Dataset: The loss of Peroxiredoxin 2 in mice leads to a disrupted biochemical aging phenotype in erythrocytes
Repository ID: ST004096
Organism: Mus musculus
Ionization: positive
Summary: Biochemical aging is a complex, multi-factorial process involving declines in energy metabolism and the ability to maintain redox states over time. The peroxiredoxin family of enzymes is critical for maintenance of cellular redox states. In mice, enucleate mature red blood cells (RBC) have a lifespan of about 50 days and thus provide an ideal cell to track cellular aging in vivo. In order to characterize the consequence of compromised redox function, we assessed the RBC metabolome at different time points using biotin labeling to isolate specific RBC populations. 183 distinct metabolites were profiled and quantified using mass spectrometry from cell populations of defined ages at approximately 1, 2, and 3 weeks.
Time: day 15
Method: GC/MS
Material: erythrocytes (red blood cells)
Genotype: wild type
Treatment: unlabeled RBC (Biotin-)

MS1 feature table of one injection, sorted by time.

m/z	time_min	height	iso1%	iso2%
222.1	15.97	7.5e4	-	-
83.1	15.97	6.0e4	-	-
280.2	15.97	9.9e4	-	-
249.1	15.97	9.1e4	-	-
323.0	15.97	8.1e4	-	-
297.3	15.98	9.5e4	-	-
59.1	15.98	8.3e4	-	-
55.1	15.98	6.7e4	-	-
269.2	15.98	6.2e4	-	-
309.3	15.98	9.3e4	-	-
116.7	15.98	7.0e4	-	-
204.2	15.99	1.1e5	-	-
221.2	15.99	1.6e5	-	-
340.4	15.99	6.6e4	-	-
324.2	15.99	6.0e4	-	-
268.2	15.99	8.2e4	-	-
95.1	15.99	6.4e4	-	-
280.7	16.00	2.7e5	-	-
205.7	16.00	1.8e5	-	-
325.1	16.00	1.6e5	-	-
190.4	16.00	7.4e4	-	-
327.1	16.01	1.9e5	36	23
134.0	16.01	7.5e4	-	-
431.3	16.01	7.2e4	25	-
205.4	16.02	2.1e5	-	-
177.3	16.02	8.9e4	-	-
295.0	16.02	8.2e4	-	-
197.0	16.02	7.7e4	-	-
323.9	16.02	6.4e4	-	-
279.7	16.03	7.8e4	-	-
280.3	16.03	1.3e5	-	-
264.9	16.03	1.0e5	-	-
251.1	16.03	9.6e4	-	-
135.3	16.03	6.5e4	-	-
343.1	16.04	1.6e5	-	-
205.0	16.04	1.5e5	-	-
72.3	16.06	2.5e5	-	-
146.4	16.06	1.1e5	-	-
267.1	16.06	2.0e5	-	-
340.1	16.06	8.2e4	-	-
